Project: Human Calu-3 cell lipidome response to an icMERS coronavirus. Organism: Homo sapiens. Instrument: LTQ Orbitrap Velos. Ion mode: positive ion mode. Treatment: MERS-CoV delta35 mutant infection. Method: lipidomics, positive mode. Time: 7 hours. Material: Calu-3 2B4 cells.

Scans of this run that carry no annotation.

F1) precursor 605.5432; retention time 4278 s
135.058 11
136.069 3
137.108 4
149.124 9
150.133 3
151.149 6
152.138 2
153.126 2
163.149 5
164.196 2
165.137 6
177.160 3
179.184 2
191.201 3
247.285 24
248.268 18
249.276 4
265.296 100
266.286 76
267.269 14
293.318 6
303.349 2
304.346 2
321.366 22
322.352 21
323.349 4
339.355 14
340.391 17
341.370 5
349.380 2
512.672 3
529.702 3
530.629 23
531.648 9
548.682 5
586.797 2

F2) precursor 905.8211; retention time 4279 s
577.684 3
601.709 3
603.731 14
604.705 55
605.702 100
606.684 78
621.629 5
632.729 2
633.736 2
649.684 4
887.960 5
888.974 29

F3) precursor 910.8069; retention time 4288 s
94.939 5
100.103 5
142.031 5
177.817 7
184.073 100
285.219 7
287.235 7
313.254 15
346.369 6
496.065 6
597.748 7
604.533 14
605.541 13
606.540 12
626.514 19
627.525 14
628.527 12
644.766 7

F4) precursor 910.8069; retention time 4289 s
287.268 3
312.262 3
313.254 4
563.642 33
564.612 100
565.609 83
579.707 5
580.711 4
598.595 3
600.547 3
601.605 3
604.678 4
605.668 7
606.600 5
608.748 3
609.740 5
610.631 11
611.622 14
624.728 10
625.604 23
626.606 49
627.602 41
628.626 18
629.698 4
630.686 3
650.788 3
651.637 9
652.609 21
653.611 27
654.681 5
656.745 3
850.740 3
875.870 4
892.330 4
892.951 19
893.859 79

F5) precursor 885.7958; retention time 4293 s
184.030 6
289.259 8
313.346 4
339.389 2
345.331 6
527.602 14
529.602 4
536.648 2
537.619 2
538.729 6
539.660 7
540.684 4
545.641 9
555.617 8
573.612 6
575.637 3
577.653 3
579.669 14
601.643 100
602.688 2
603.658 49
605.690 4
611.662 2
617.665 4
626.663 3
627.657 5
628.757 5
629.701 56
631.704 3
867.933 55
868.953 18

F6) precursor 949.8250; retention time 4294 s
313.319 30
315.225 8
369.322 13
557.624 9
577.598 17
578.600 17
579.610 11
591.653 13
602.617 14
603.739 28
604.645 43
605.572 12
608.781 9
617.710 12
619.714 58
620.669 9
625.653 10
639.641 16
649.697 17
650.637 20
651.635 20
653.614 28
665.650 40
666.622 8
667.600 28
674.872 8
676.673 10
679.713 12
693.535 21
889.922 10
891.036 13
891.997 22
893.918 8
931.076 30
931.926 91
932.922 100

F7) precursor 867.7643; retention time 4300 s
295.269 3
313.319 20
371.350 2
537.625 100
538.398 3
551.650 2
552.646 4
553.677 6
554.738 4
563.631 4
564.651 7
565.692 11
566.682 15
567.665 15
568.660 11
578.648 8
579.670 17
580.676 16
581.677 6
582.715 5
591.703 3
592.681 11
593.685 23
594.682 20
607.750 3
608.739 3
611.659 54
625.667 18
627.641 16
639.740 2
849.899 7
850.944 7

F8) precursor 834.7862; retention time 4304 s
100.102 4
104.055 4
152.178 4
161.818 4
184.073 100
185.077 14
201.259 4
208.050 4
216.881 4
261.777 4
303.955 3
325.094 4
340.826 4
364.196 3
367.667 4
445.958 4
591.981 3
637.393 5
766.670 4
780.581 4

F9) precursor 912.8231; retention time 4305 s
315.259 6
316.301 3
371.399 3
372.319 2
563.641 11
564.613 33
565.626 28
579.608 8
580.623 8
611.704 2
612.646 12
613.632 14
627.607 11
628.618 8
639.698 2
652.674 4
653.604 6
655.652 8
656.667 5
893.972 6
895.055 17
895.895 100
896.605 2

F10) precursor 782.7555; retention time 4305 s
91.879 5
114.098 4
114.981 5
146.982 14
147.916 5
184.073 100
303.977 5
304.782 4
325.981 5
344.152 4
474.294 4
504.333 4
568.305 5
593.493 5
599.499 7

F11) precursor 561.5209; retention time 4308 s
120.986 9
123.063 15
125.150 4
135.021 18
137.080 11
149.078 14
151.145 11
163.059 14
165.127 10
167.094 3
177.097 13
179.109 7
191.186 11
193.155 6
195.148 3
205.110 8
207.221 5
209.233 3
219.215 11
221.155 3
223.279 3
233.150 3
237.182 8
247.285 4
261.275 5
263.184 3
279.287 10
281.275 3
289.282 40
293.239 3
295.326 10
305.245 7
307.301 100
501.430 3
503.128 3
543.579 20

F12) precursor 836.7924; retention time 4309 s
184.080 3
437.652 2
439.407 2
523.672 8
535.610 13
536.642 14
537.611 53
538.624 7
539.755 3
549.588 21
550.638 7
551.664 31
561.712 8
562.644 24
563.629 100
564.618 23
565.648 44
575.682 2
576.595 4
577.669 29
579.706 4
589.777 2
590.757 5
591.741 24
776.859 2
777.809 6
818.829 16
819.927 66

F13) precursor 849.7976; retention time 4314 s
527.613 2
547.544 2
548.735 4
549.659 52
550.624 100
551.616 9
552.696 12
575.669 30
576.648 60
577.636 27
578.665 47
579.525 2
580.776 2
590.688 3
603.671 12
604.729 30
789.876 3
814.941 4
831.207 5
831.952 20
832.883 31

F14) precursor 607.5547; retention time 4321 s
135.119 13
136.140 5
137.184 12
138.159 4
149.175 10
150.156 4
151.172 11
152.182 4
153.176 4
163.184 6
164.197 3
165.191 9
166.195 3
177.124 3
239.295 7
240.299 5
265.324 100
266.328 95
267.324 55
268.309 35
269.328 3
293.368 18
295.348 4
321.399 17
322.395 21
323.387 6
341.424 16
342.410 21
343.398 3
349.426 4
532.691 25
533.731 5
550.702 5
551.588 8
588.808 6
590.838 37

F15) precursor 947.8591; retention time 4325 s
311.318 8
575.622 9
577.679 15
579.650 13
591.658 8
603.735 32
604.873 15
605.652 100
607.734 7
609.760 13
615.664 7
616.726 9
617.670 19
618.762 36
619.849 17
627.698 14
631.647 13
636.819 9
637.677 7
641.712 10
647.810 9
648.776 15
663.677 31
664.858 27
665.691 25
677.715 21
753.766 7
886.922 9
887.899 35
888.966 7
889.938 16
891.945 24
911.982 12
929.145 57
930.026 69
931.097 54

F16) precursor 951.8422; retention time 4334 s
311.319 6
313.304 6
577.614 9
578.734 13
603.674 16
604.665 23
605.733 35
606.667 55
607.539 4
621.647 7
625.650 6
626.731 9
627.769 4
639.607 13
640.751 14
647.773 5
650.759 7
651.718 10
652.763 22
653.765 11
654.747 12
655.721 7
666.898 8
667.673 20
668.723 25
669.728 13
680.780 5
695.773 5
891.780 11
894.069 7
895.927 4
915.823 5
916.944 7
933.165 12
934.038 48
934.951 100

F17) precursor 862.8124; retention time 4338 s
563.614 76
577.582 22
578.626 3
579.646 3
589.636 100
591.613 3
603.615 5
604.665 6
605.659 9
617.745 2
845.107 7
845.904 51

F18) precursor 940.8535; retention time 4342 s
315.294 7
371.350 2
591.752 12
592.718 30
593.689 30
607.703 7
608.729 3
612.635 3
613.689 4
627.748 2
639.737 3
640.724 9
641.692 11
652.677 4
653.671 4
655.701 15
656.699 8
683.719 2
880.963 2
922.008 8
923.228 17
923.997 100

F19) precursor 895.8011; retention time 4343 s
295.253 4
313.296 25
314.295 7
369.342 7
371.365 4
565.671 100
566.651 56
611.662 27
612.672 17
625.645 8
626.658 5
627.660 6
628.645 4
639.708 23
640.689 16
653.677 11
654.685 7
655.688 9
656.687 7
877.935 6
878.952 8

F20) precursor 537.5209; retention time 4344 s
99.116 11
113.058 10
123.058 4
125.148 3
127.101 11
137.162 5
139.128 6
141.138 21
151.146 5
153.179 2
155.082 31
165.154 4
169.129 17
183.172 12
207.199 3
221.234 2
225.183 33
239.226 18
257.253 5
263.283 30
269.279 5
280.242 4
281.305 100
291.350 2
297.247 43
299.268 2
300.156 3
309.367 5
504.168 3
519.416 7
520.159 10

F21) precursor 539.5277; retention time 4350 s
141.060 2
226.250 2
281.312 4
282.234 6
300.326 95
301.336 100
338.370 8
339.407 4
451.683 2
521.362 3

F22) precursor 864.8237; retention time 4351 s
537.711 5
538.599 3
539.650 3
551.697 4
562.921 4
563.586 36
564.584 68
565.606 96
566.589 6
567.650 10
577.530 25
578.681 7
579.661 17
589.626 21
590.619 52
591.612 100
592.539 7
593.641 10
604.621 2
605.697 14
845.451 2
847.732 96
848.634 3

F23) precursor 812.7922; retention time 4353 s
122.104 4
124.081 3
156.113 3
184.073 100
185.077 6
194.232 3
215.274 4
232.167 4
337.236 4
388.384 4
390.337 4
403.779 3
407.794 4
407.809 4
458.755 4
700.729 5

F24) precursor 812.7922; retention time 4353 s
183.959 37
264.328 5
427.462 5
474.479 11
489.488 4
511.599 5
524.584 4
537.602 35
538.570 85
539.576 100
551.656 6
552.666 8
553.628 16
560.748 7
566.740 21
567.639 30
570.448 4
595.761 4
627.603 26
632.741 8
654.832 5
714.883 4
724.528 4
725.661 4
738.841 5
752.727 13
753.751 8
755.118 16
756.955 7
776.457 9
777.652 11
793.322 4
794.003 21
794.938 85
795.841 44
796.833 6

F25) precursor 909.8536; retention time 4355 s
553.580 2
577.663 3
578.606 11
579.593 22
580.617 18
581.609 13
582.626 8
605.628 11
606.640 51
607.645 100
608.635 90
609.626 38
610.597 27
625.656 2
627.666 2
634.656 9
635.643 21
636.671 18
891.889 3
892.984 13

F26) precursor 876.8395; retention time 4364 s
549.596 2
563.629 5
575.635 6
577.597 100
579.664 3
591.609 3
603.646 51
605.615 5
859.822 18

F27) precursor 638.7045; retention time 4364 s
296.331 3
297.335 4
310.347 2
311.351 2
324.363 38
325.366 49
326.369 8
328.358 4
329.361 5
338.378 2
339.382 2
352.394 35
353.397 51
354.400 9
356.389 4
357.392 5
380.425 3
381.428 4
619.695 46
620.698 20
638.708 100

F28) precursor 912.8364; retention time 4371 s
240.235 4
268.263 11
565.711 9
571.556 3
591.736 3
599.596 23
600.638 3
601.649 3
611.626 2
627.615 100
628.603 10
629.720 11
630.713 5
655.671 39
656.748 5
894.099 6
895.032 10
895.909 22

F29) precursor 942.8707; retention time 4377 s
592.732 4
593.725 14
594.720 28
595.728 26
620.719 2
621.814 2
640.691 7
641.718 9
643.748 3
654.661 3
655.676 4
657.710 2
668.727 4
669.725 6
924.160 3
925.191 11
925.986 100

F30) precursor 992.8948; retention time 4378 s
313.309 3
611.579 5
645.701 54
646.605 3
647.722 3
651.620 5
663.801 4
664.721 8
693.697 19
707.748 2
719.793 3
721.828 3
736.788 2
936.764 2
975.001 14
975.980 100
